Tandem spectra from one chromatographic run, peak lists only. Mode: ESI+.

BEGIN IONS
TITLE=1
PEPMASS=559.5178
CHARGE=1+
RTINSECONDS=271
57.0703 3
67.0547 5
69.0704 3
95.0858 4
180.0072 2
313.9023 2
332.2901 2
411.8024 3
503.5274 3
559.5162 100
END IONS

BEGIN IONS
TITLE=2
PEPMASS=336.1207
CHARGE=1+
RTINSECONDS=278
64.9777 6
67.0548 6
69.0704 4
88.0217 7
91.0543 4
93.0701 4
109.1015 4
116.0538 4
150.8710 4
336.1196 100
END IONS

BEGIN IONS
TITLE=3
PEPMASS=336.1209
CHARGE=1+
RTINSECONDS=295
55.0548 6
64.9779 8
79.0545 4
81.0702 7
88.0219 8
95.0857 4
97.1015 5
116.0530 6
187.0090 13
336.1196 100
END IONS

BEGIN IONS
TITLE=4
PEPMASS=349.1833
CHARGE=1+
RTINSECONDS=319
67.0548 3
69.0702 3
80.0151 3
91.0545 6
115.9407 3
232.1759 3
347.3054 6
349.1830 100
END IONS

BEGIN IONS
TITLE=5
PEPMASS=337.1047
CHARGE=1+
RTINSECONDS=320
55.0548 8
64.9780 11
67.0547 9
69.0704 8
81.0703 7
91.0545 11
109.1015 7
135.0026 13
335.2185 9
337.1004 100
END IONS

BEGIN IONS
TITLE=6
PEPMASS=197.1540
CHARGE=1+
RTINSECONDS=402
67.0547 78
70.0657 79
81.0703 83
95.0859 75
113.9638 96
126.9556 93
131.9507 91
154.9414 100
172.9526 94
172.9770 79
END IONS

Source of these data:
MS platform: Q Exactive Plus
Run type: blank
Method: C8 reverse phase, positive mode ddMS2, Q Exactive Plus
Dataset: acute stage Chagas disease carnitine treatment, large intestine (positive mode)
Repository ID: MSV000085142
